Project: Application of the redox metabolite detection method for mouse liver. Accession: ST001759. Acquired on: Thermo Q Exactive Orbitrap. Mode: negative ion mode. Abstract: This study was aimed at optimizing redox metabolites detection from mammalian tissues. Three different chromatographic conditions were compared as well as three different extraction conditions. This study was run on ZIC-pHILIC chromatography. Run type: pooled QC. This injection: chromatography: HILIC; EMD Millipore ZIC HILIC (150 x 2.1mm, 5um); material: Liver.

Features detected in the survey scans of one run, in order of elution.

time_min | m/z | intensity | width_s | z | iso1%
4.32 | 127.076 | 5.9e4 | 34 | - | -
4.32 | 116.935 | 5.7e4 | 40 | - | -
4.32 | 395.053 | 4.1e4 | 9 | - | -
4.32 | 533.940 | 3.8e4 | 9 | - | -
4.32 | 258.028 | 3.8e4 | 4 | - | -
4.32 | 394.871 | 3.7e4 | 9 | - | -
4.34 | 185.112 | 1.6e5 | 302 | - | -
4.34 | 110.976 | 1.4e5 | 18 | - | -
4.34 | 235.121 | 9.2e4 | 24 | - | -
4.34 | 105.936 | 8.1e4 | 49 | - | -
4.34 | 146.025 | 7.2e4 | 7 | - | -
4.34 | 239.202 | 6.9e4 | 20 | - | -
4.34 | 189.004 | 5.3e4 | 13 | - | -
4.34 | 201.002 | 4.8e4 | 12 | - | -
4.34 | 93.019 | 4.0e4 | 9 | - | -
4.34 | 299.044 | 3.3e4 | 4 | - | -
4.34 | 166.041 | 3.2e4 | 6 | - | -
4.34 | 168.046 | 3.2e4 | 6 | - | -
4.34 | 252.073 | 2.8e4 | 10 | - | -
4.37 | 196.984 | 1.4e5 | 89 | - | -
4.37 | 264.161 | 1.2e5 | 9 | - | -
4.37 | 205.160 | 1.1e5 | 284 | - | -
4.37 | 820.574 | 1.0e5 | 36 | 1 | 54
4.37 | 187.098 | 5.0e4 | 21 | - | -
4.37 | 149.097 | 4.8e4 | 15 | - | -
4.37 | 297.883 | 3.9e4 | 4 | - | -
4.37 | 327.180 | 3.7e4 | 18 | - | -
4.37 | 170.028 | 3.6e4 | 12 | - | -
4.37 | 202.987 | 3.0e4 | 6 | - | -
4.37 | 378.971 | 2.9e4 | 6 | - | -
4.39 | 153.992 | 1.6e5 | 13 | - | -
4.39 | 866.561 | 7.2e4 | 19 | - | -
4.39 | 107.050 | 3.8e4 | 22 | - | -
4.41 | 472.913 | 2.8e4 | 21 | - | -
4.42 | 93.035 | 1.7e5 | 84 | - | -
4.42 | 157.087 | 1.1e5 | 21 | - | -
4.42 | 586.992 | 2.9e4 | 6 | - | -
4.44 | 456.940 | 1.4e5 | 81 | 1 | 21
4.44 | 73.030 | 1.5e5 | 69 | - | -
4.44 | 123.902 | 8.0e4 | 72 | - | -
4.44 | 116.960 | 7.7e4 | 164 | - | -
4.44 | 137.967 | 6.0e4 | 69 | - | -
4.44 | 124.040 | 5.8e4 | 56 | - | -
4.44 | 149.995 | 5.2e4 | 28 | - | -
4.44 | 305.212 | 4.1e4 | 9 | - | -
4.44 | 99.045 | 3.4e4 | 21 | - | -
4.44 | 125.024 | 3.2e4 | 6 | - | -
4.44 | 221.182 | 2.9e4 | 8 | - | -
4.44 | 397.226 | 2.9e4 | 6 | - | -
4.47 | 114.936 | 1.0e5 | 26 | - | -
4.47 | 137.036 | 8.4e4 | 25 | - | -
4.47 | 553.004 | 7.6e4 | 25 | - | -
4.47 | 309.174 | 6.2e4 | 9 | - | -
4.47 | 175.025 | 5.2e4 | 24 | - | -
4.47 | 113.061 | 4.6e4 | 15 | - | -
4.47 | 198.954 | 4.5e4 | 33 | - | -
4.47 | 722.164 | 4.2e4 | 7 | - | -
4.47 | 127.040 | 4.0e4 | 16 | - | -
4.47 | 556.327 | 3.9e4 | 21 | - | -
4.47 | 227.129 | 3.3e4 | 4 | - | -
4.47 | 394.878 | 3.1e4 | 10 | - | -
4.47 | 395.179 | 2.9e4 | 6 | - | -
4.47 | 458.903 | 2.9e4 | 6 | - | -
4.49 | 185.082 | 5.5e4 | 54 | - | -
4.49 | 194.082 | 4.0e4 | 7 | - | -
4.49 | 306.967 | 3.1e4 | 6 | - | -
4.52 | 135.030 | 1.5e5 | 51 | - | -
4.52 | 133.087 | 7.5e4 | 69 | - | -
4.52 | 107.934 | 3.8e4 | 21 | - | -
4.52 | 576.918 | 3.2e4 | 4 | - | -
4.52 | 164.955 | 2.9e4 | 7 | - | -
4.54 | 394.931 | 8.4e4 | 9 | - | -
4.54 | 168.014 | 5.0e4 | 23 | - | -
4.54 | 563.987 | 4.8e4 | 6 | - | -
4.54 | 294.180 | 4.5e4 | 10 | - | -
4.54 | 309.280 | 4.0e4 | 3 | - | -
4.54 | 93.019 | 3.6e4 | 11 | - | -
4.54 | 395.174 | 3.2e4 | 3 | - | -
4.54 | 247.011 | 2.9e4 | 11 | - | -
4.57 | 230.008 | 2.2e5 | 21 | - | -
4.57 | 170.020 | 1.2e5 | 26 | - | -
4.57 | 196.041 | 8.5e4 | 24 | - | -
4.57 | 385.979 | 4.4e4 | 12 | - | -
4.57 | 230.019 | 4.1e4 | 9 | - | -
4.57 | 781.955 | 3.1e4 | 8 | - | -
4.57 | 84.331 | 3.0e4 | 24 | - | -
4.57 | 274.005 | 2.8e4 | 24 | - | -
4.59 | 199.018 | 1.4e5 | 26 | - | -
4.59 | 200.010 | 4.7e4 | 20 | - | -
4.59 | 298.047 | 4.2e4 | 5 | - | -
4.59 | 311.995 | 3.1e4 | 10 | - | -
4.59 | 211.010 | 3.1e4 | 20 | - | -
4.59 | 271.035 | 2.8e4 | 16 | - | -
4.61 | 424.968 | 5.2e4 | 21 | - | -
4.61 | 274.998 | 3.0e4 | 9 | - | -
4.62 | 384.975 | 2.1e5 | 24 | - | -
4.62 | 144.111 | 1.0e5 | 285 | - | -
4.62 | 780.953 | 1.0e5 | 24 | - | -
4.62 | 728.996 | 6.8e4 | 15 | - | -
4.62 | 499.972 | 6.2e4 | 9 | - | -
4.62 | 199.022 | 6.0e4 | 23 | - | -
4.62 | 123.009 | 5.5e4 | 38 | - | -
4.62 | 246.023 | 4.2e4 | 12 | - | -
4.62 | 187.022 | 4.1e4 | 15 | - | -
4.62 | 84.332 | 3.7e4 | 30 | - | -
4.62 | 293.024 | 3.1e4 | 11 | - | -
4.64 | 462.919 | 6.0e4 | 21 | 1 | 36
4.64 | 145.051 | 3.4e5 | 24 | - | -
4.64 | 561.992 | 3.3e5 | 21 | 1 | 24
4.64 | 319.003 | 1.7e5 | 24 | 1 | 19
4.64 | 126.986 | 1.4e5 | 26 | - | -
4.64 | 530.018 | 1.4e5 | 17 | - | -
4.64 | 364.999 | 1.2e5 | 21 | - | -
4.64 | 151.040 | 1.2e5 | 291 | - | -
4.64 | 130.051 | 9.2e4 | 24 | - | -
4.64 | 270.042 | 7.9e4 | 27 | - | -
4.64 | 154.087 | 7.4e4 | 57 | - | -
4.64 | 92.022 | 6.7e4 | 82 | - | -
4.64 | 266.151 | 6.6e4 | 11 | - | -
4.64 | 172.023 | 6.3e4 | 18 | - | -
4.64 | 169.087 | 6.1e4 | 25 | - | -
4.64 | 316.040 | 5.8e4 | 9 | - | -
4.64 | 629.150 | 5.0e4 | 23 | - | -
4.64 | 675.172 | 4.6e4 | 15 | 1 | 45
4.64 | 136.040 | 4.4e4 | 9 | - | -
4.64 | 305.970 | 4.3e4 | 4 | - | -
4.64 | 313.165 | 4.3e4 | 4 | - | -
4.64 | 708.147 | 3.9e4 | 9 | - | -
4.64 | 321.211 | 3.7e4 | 6 | - | -
4.64 | 657.181 | 3.7e4 | 8 | - | -
4.64 | 454.318 | 3.4e4 | 20 | - | -
4.64 | 229.959 | 3.4e4 | 9 | - | -
4.64 | 689.188 | 3.3e4 | 23 | - | -
4.64 | 269.212 | 3.2e4 | 3 | - | -
4.64 | 267.144 | 3.1e4 | 4 | - | -
4.64 | 173.009 | 3.1e4 | 17 | - | -
4.64 | 171.015 | 3.0e4 | 8 | - | -
4.67 | 364.989 | 2.5e5 | 23 | 1 | 18
4.67 | 217.020 | 1.6e5 | 26 | - | -
4.67 | 257.994 | 1.0e5 | 9 | - | -
4.67 | 167.021 | 4.7e4 | 21 | - | -
4.67 | 169.123 | 4.4e4 | 39 | - | -
4.67 | 173.082 | 4.4e4 | 12 | - | -
4.67 | 249.098 | 3.6e4 | 4 | - | -
4.67 | 298.157 | 3.4e4 | 4 | - | -
4.67 | 251.096 | 2.9e4 | 7 | - | -
4.69 | 761.971 | 6.8e4 | 29 | - | -
4.69 | 246.018 | 6.5e4 | 21 | - | -
4.69 | 425.989 | 6.0e4 | 19 | - | -
4.69 | 187.109 | 4.7e4 | 8 | - | -
4.69 | 531.021 | 4.1e4 | 12 | - | -
4.69 | 154.981 | 3.5e4 | 17 | - | -
4.69 | 154.947 | 2.8e4 | 8 | - | -
4.72 | 85.030 | 1.1e5 | 63 | - | -
4.72 | 257.996 | 9.5e4 | 11 | - | -
4.72 | 213.186 | 8.4e4 | 230 | - | -
4.72 | 112.052 | 7.4e4 | 18 | - | -
4.72 | 111.994 | 3.5e4 | 14 | - | -
4.72 | 164.955 | 3.4e4 | 6 | - | -
4.72 | 199.098 | 3.0e4 | 15 | - | -
4.74 | 414.097 | 1.9e5 | 27 | 1 | 25
4.74 | 135.045 | 5.7e4 | 56 | - | -
4.74 | 270.252 | 4.4e4 | 21 | - | -
4.74 | 207.139 | 3.9e4 | 11 | - | -
4.74 | 180.034 | 3.8e4 | 14 | - | -
4.74 | 344.036 | 3.5e4 | 15 | - | -
4.74 | 94.994 | 3.4e4 | 8 | - | -
4.74 | 395.390 | 3.4e4 | 6 | - | -
4.74 | 155.071 | 3.3e4 | 11 | - | -
4.74 | 425.125 | 3.2e4 | 21 | - | -
4.74 | 165.997 | 2.9e4 | 8 | - | -
4.76 | 395.008 | 2.8e4 | 11 | - | -
4.77 | 326.188 | 1.4e5 | 86 | - | -
4.77 | 410.088 | 3.4e4 | 12 | - | -
4.77 | 202.036 | 3.2e4 | 15 | - | -
4.77 | 83.014 | 3.2e4 | 17 | - | -
4.77 | 153.092 | 3.0e4 | 6 | - | -
4.77 | 268.236 | 3.0e4 | 8 | - | -
4.77 | 251.079 | 2.9e4 | 14 | - | -
4.77 | 231.012 | 2.9e4 | 18 | - | -
4.79 | 115.004 | 6.8e4 | 36 | - | -
4.79 | 187.098 | 4.0e4 | 12 | - | -
4.82 | 607.063 | 8.3e4 | 12 | 1 | 24
4.82 | 196.029 | 5.8e4 | 21 | - | -
4.82 | 99.045 | 4.1e4 | 26 | - | -
4.82 | 93.019 | 4.0e4 | 8 | - | -
4.82 | 152.035 | 2.9e4 | 18 | - | -
4.82 | 151.076 | 2.8e4 | 12 | - | -
4.84 | 426.937 | 3.2e5 | 68 | - | -
4.84 | 155.000 | 1.8e5 | 17 | - | -
4.84 | 104.043 | 9.2e4 | 24 | - | -
4.84 | 394.931 | 7.6e4 | 11 | - | -
4.84 | 113.024 | 5.7e4 | 47 | - | -
4.84 | 395.008 | 4.6e4 | 5 | - | -
4.86 | 394.944 | 2.0e5 | 27 | - | -
4.87 | 312.172 | 1.2e5 | 45 | - | -
4.87 | 99.009 | 8.7e4 | 72 | - | -
4.87 | 411.110 | 5.4e4 | 20 | - | -
4.87 | 266.048 | 4.8e4 | 18 | - | -
4.87 | 169.087 | 4.5e4 | 15 | - | -
4.87 | 137.024 | 3.6e4 | 32 | - | -
4.87 | 586.993 | 3.5e4 | 6 | - | -
4.87 | 394.755 | 3.4e4 | 3 | - | -
4.87 | 130.023 | 3.0e4 | 9 | - | -
4.89 | 121.030 | 3.7e5 | 106 | - | -
4.89 | 129.056 | 9.9e4 | 290 | - | -
4.89 | 147.045 | 9.0e4 | 23 | - | -
4.89 | 185.155 | 8.5e4 | 272 | - | -
4.89 | 197.032 | 8.1e4 | 50 | - | -
4.89 | 425.014 | 5.3e4 | 17 | - | -
4.89 | 112.016 | 4.1e4 | 14 | - | -
4.89 | 116.080 | 4.0e4 | 30 | - | -
4.89 | 467.052 | 4.0e4 | 14 | - | -
4.89 | 107.050 | 3.5e4 | 8 | - | -
4.89 | 236.105 | 3.4e4 | 11 | - | -
4.89 | 165.997 | 2.8e4 | 9 | - | -
4.89 | 488.135 | 2.8e4 | 14 | - | -
4.92 | 265.044 | 3.8e5 | 21 | - | -
4.92 | 174.099 | 2.3e5 | 20 | - | -
4.92 | 305.037 | 1.2e5 | 20 | - | -
4.92 | 509.218 | 9.3e4 | 16 | 1 | 26
4.92 | 257.996 | 5.9e4 | 14 | - | -
4.92 | 220.147 | 5.1e4 | 5 | - | -
4.92 | 136.040 | 3.0e4 | 8 | - | -
4.94 | 408.142 | 8.2e4 | 12 | 1 | 29
4.94 | 495.118 | 6.3e4 | 12 | 1 | 21
4.94 | 196.011 | 4.5e4 | 50 | - | -
4.94 | 281.036 | 4.4e4 | 14 | - | -
4.94 | 149.097 | 3.5e4 | 32 | - | -
4.94 | 241.145 | 3.5e4 | 51 | - | -
4.94 | 324.094 | 3.1e4 | 14 | - | -
4.94 | 661.019 | 2.8e4 | 8 | - | -
4.96 | 487.132 | 9.6e4 | 13 | - | -
4.97 | 569.255 | 7.5e4 | 12 | - | -
4.97 | 281.018 | 5.1e4 | 14 | - | -
4.97 | 583.271 | 4.2e4 | 14 | 1 | 22
4.97 | 683.003 | 4.0e4 | 14 | - | -
4.97 | 189.004 | 3.9e4 | 15 | - | -
4.97 | 411.124 | 3.8e4 | 15 | 1 | 15
4.97 | 443.075 | 3.3e4 | 6 | - | -
4.97 | 223.134 | 3.0e4 | 8 | - | -
4.99 | 555.240 | 5.6e4 | 13 | - | -
4.99 | 114.936 | 7.8e4 | 17 | - | -
4.99 | 93.019 | 3.6e4 | 11 | - | -
4.99 | 187.098 | 3.5e4 | 18 | - | -
4.99 | 537.248 | 3.5e4 | 15 | - | -
4.99 | 180.034 | 3.0e4 | 14 | - | -
5.02 | 306.058 | 1.7e5 | 24 | - | -
5.02 | 201.058 | 1.1e5 | 12 | - | -
5.02 | 279.039 | 1.1e5 | 21 | - | -
5.02 | 257.967 | 4.4e4 | 5 | - | -
5.02 | 185.118 | 3.7e4 | 23 | - | -
5.02 | 299.035 | 3.6e4 | 14 | - | -
5.02 | 107.934 | 3.5e4 | 15 | - | -
5.02 | 155.072 | 3.5e4 | 11 | - | -
5.02 | 819.563 | 3.5e4 | 12 | - | -
5.02 | 371.009 | 3.5e4 | 12 | - | -
5.02 | 164.955 | 3.3e4 | 26 | - | -
5.02 | 149.995 | 3.0e4 | 11 | - | -
5.02 | 143.035 | 2.9e4 | 9 | - | -
5.02 | 222.982 | 2.8e4 | 6 | - | -
5.04 | 116.929 | 1.5e5 | 78 | - | -
5.04 | 328.046 | 3.8e4 | 9 | - | -
5.07 | 444.091 | 9.4e4 | 12 | - | -
5.07 | 341.080 | 9.1e4 | 12 | - | -
5.07 | 371.066 | 5.6e4 | 27 | - | -
5.07 | 113.061 | 4.4e4 | 23 | - | -
5.07 | 425.060 | 4.2e4 | 22 | - | -
5.07 | 107.050 | 3.6e4 | 21 | - | -
5.09 | 89.021 | 2.6e5 | 6 | - | -
5.09 | 237.125 | 1.7e5 | 159 | - | -
5.09 | 163.113 | 4.3e4 | 20 | - | -
5.09 | 337.205 | 4.0e4 | 10 | - | -
5.09 | 130.051 | 3.8e4 | 6 | - | -
5.09 | 127.040 | 3.7e4 | 11 | - | -
5.09 | 207.012 | 2.9e4 | 14 | - | -
5.09 | 114.020 | 2.9e4 | 9 | - | -
5.09 | 234.158 | 2.8e4 | 6 | - | -
5.12 | 160.062 | 1.1e5 | 35 | - | -
5.12 | 115.021 | 8.6e4 | 8 | - | -
5.12 | 199.038 | 7.3e4 | 29 | - | -
5.12 | 169.087 | 3.7e4 | 6 | - | -
5.12 | 245.030 | 3.7e4 | 17 | - | -
5.12 | 435.090 | 2.9e4 | 5 | - | -
5.14 | 298.990 | 1.0e5 | 3 | - | -
5.14 | 298.047 | 3.7e4 | 12 | - | -
5.14 | 159.066 | 3.5e4 | 23 | - | -
5.14 | 277.145 | 3.2e4 | 8 | - | -
5.14 | 93.019 | 3.2e4 | 12 | - | -
5.17 | 98.025 | 6.9e4 | 274 | - | -
5.17 | 239.140 | 6.2e4 | 27 | - | -
5.17 | 460.331 | 3.8e4 | 11 | - | -
5.17 | 298.157 | 3.2e4 | 20 | - | -
5.17 | 141.019 | 2.8e4 | 8 | - | -
5.19 | 124.004 | 5.4e4 | 29 | - | -
5.19 | 144.030 | 3.4e4 | 27 | - | -
5.19 | 137.025 | 3.4e4 | 10 | - | -
5.19 | 154.948 | 3.4e4 | 21 | - | -
5.22 | 396.970 | 2.8e5 | 9 | - | -
5.22 | 791.945 | 2.3e5 | 4 | - | -
5.22 | 583.015 | 1.9e5 | 4 | 1 | 14
5.22 | 582.019 | 6.6e4 | 4 | - | -
5.22 | 185.009 | 6.4e4 | 11 | - | -
5.22 | 270.975 | 5.6e4 | 23 | - | -
5.22 | 257.996 | 4.8e4 | 4 | - | -
5.22 | 598.975 | 4.3e4 | 6 | - | -
5.22 | 395.000 | 4.2e4 | 21 | - | -
5.22 | 120.999 | 4.1e4 | 6 | - | -
5.22 | 180.989 | 3.9e4 | 7 | - | -
5.22 | 394.931 | 3.6e4 | 8 | - | -
5.22 | 170.995 | 3.0e4 | 9 | - | -
5.24 | 91.040 | 3.9e5 | 21 | - | -
5.24 | 254.698 | 1.2e5 | 34 | - | -
5.24 | 197.006 | 9.5e4 | 20 | - | -
5.24 | 258.921 | 5.4e4 | 33 | - | -
5.24 | 522.911 | 5.3e4 | 35 | - | -
5.24 | 574.968 | 4.5e4 | 13 | 1 | 11
5.24 | 152.035 | 4.0e4 | 9 | - | -
5.24 | 223.134 | 3.1e4 | 4 | - | -
5.24 | 111.045 | 3.0e4 | 7 | - | -
5.24 | 262.977 | 3.0e4 | 9 | - | -
5.24 | 472.913 | 2.8e4 | 6 | - | -
5.27 | 157.013 | 2.6e5 | 20 | - | -
5.27 | 166.054 | 2.6e5 | 231 | - | -
5.27 | 189.058 | 1.6e5 | 18 | - | -
5.27 | 172.143 | 6.4e4 | 183 | - | -
5.27 | 298.943 | 6.2e4 | 4 | - | -
5.27 | 116.035 | 3.7e4 | 24 | - | -
5.27 | 207.139 | 3.5e4 | 29 | - | -
5.27 | 265.164 | 3.1e4 | 4 | - | -
5.27 | 221.182 | 3.1e4 | 7 | - | -
5.27 | 324.094 | 2.8e4 | 6 | - | -
5.29 | 156.030 | 1.5e5 | 27 | - | -
5.29 | 89.035 | 7.6e4 | 10 | - | -
5.29 | 288.986 | 6.2e4 | 5 | - | -
5.29 | 170.028 | 5.6e4 | 39 | - | -
5.29 | 222.016 | 4.1e4 | 20 | - | -
5.29 | 91.031 | 3.5e4 | 7 | - | -
5.29 | 137.941 | 3.4e4 | 18 | - | -
5.29 | 236.998 | 3.2e4 | 5 | - | -
5.29 | 255.032 | 2.9e4 | 7 | - | -
5.32 | 89.047 | 1.1e5 | 9 | - | -
5.32 | 459.327 | 7.7e4 | 90 | - | -
5.32 | 166.041 | 3.6e4 | 69 | - | -
5.32 | 93.019 | 3.4e4 | 9 | - | -
5.34 | 87.009 | 2.4e5 | 30 | - | -
5.34 | 122.968 | 1.1e5 | 38 | - | -
5.34 | 227.005 | 6.0e4 | 6 | - | -
5.34 | 431.587 | 5.2e4 | 15 | - | -
5.34 | 220.009 | 5.0e4 | 12 | - | -
5.34 | 175.025 | 4.4e4 | 26 | - | -
5.34 | 153.092 | 3.2e4 | 15 | - | -
5.34 | 260.987 | 3.1e4 | 5 | - | -
5.34 | 235.082 | 3.1e4 | 5 | - | -
5.34 | 130.931 | 2.8e4 | 9 | - | -
5.37 | 396.971 | 3.3e5 | 5 | - | -
5.37 | 583.016 | 1.7e5 | 3 | - | -
5.37 | 115.021 | 1.4e5 | 17 | - | -
5.37 | 89.029 | 1.3e5 | 18 | - | -
5.37 | 71.014 | 1.2e5 | 27 | - | -
5.37 | 148.994 | 1.0e5 | 9 | - | -
5.37 | 245.047 | 1.0e5 | 14 | - | -
5.37 | 89.014 | 9.0e4 | 6 | - | -
5.37 | 89.034 | 8.0e4 | 12 | - | -
5.37 | 89.030 | 5.9e4 | 15 | - | -
5.37 | 321.985 | 5.6e4 | 3 | - | -
5.37 | 192.998 | 5.4e4 | 30 | - | -
5.37 | 153.992 | 5.4e4 | 20 | - | -
5.37 | 531.944 | 5.3e4 | 3 | - | -
5.37 | 661.122 | 4.6e4 | 5 | - | -
5.37 | 598.975 | 4.6e4 | 5 | - | -
5.37 | 244.051 | 4.3e4 | 3 | - | -
5.37 | 327.181 | 3.8e4 | 5 | - | -
5.37 | 298.157 | 3.7e4 | 8 | - | -
5.37 | 180.034 | 3.3e4 | 6 | - | -
5.37 | 269.213 | 3.0e4 | 8 | - | -
5.37 | 331.001 | 2.8e4 | 8 | - | -
5.37 | 299.044 | 2.7e4 | 11 | - | -
5.39 | 147.030 | 4.0e5 | 21 | - | -
5.39 | 188.939 | 8.7e4 | 47 | - | -
5.39 | 228.932 | 8.3e4 | 12 | - | -
5.39 | 169.087 | 5.7e4 | 221 | - | -
5.39 | 244.906 | 3.9e4 | 5 | - | -
5.39 | 820.575 | 3.6e4 | 18 | - | -
5.39 | 96.009 | 3.3e4 | 41 | - | -
5.39 | 207.012 | 3.1e4 | 14 | - | -
5.39 | 107.934 | 3.0e4 | 17 | - | -
5.42 | 89.031 | 7.7e4 | 5 | - | -
5.42 | 146.046 | 4.7e4 | 47 | - | -
5.42 | 149.097 | 4.0e4 | 18 | - | -
5.42 | 320.896 | 3.9e4 | 5 | - | -
5.42 | 289.037 | 3.4e4 | 33 | - | -
5.42 | 211.134 | 3.0e4 | 12 | - | -
5.44 | 122.033 | 4.4e4 | 17 | - | -
5.44 | 220.936 | 3.4e4 | 4 | - | -
5.44 | 151.077 | 2.9e4 | 17 | - | -
5.46 | 260.993 | 2.0e5 | 3 | 1 | 15
5.46 | 583.015 | 1.6e5 | 3 | 1 | 27
5.46 | 531.943 | 1.0e5 | 3 | - | -
5.46 | 276.988 | 9.6e4 | 3 | - | -
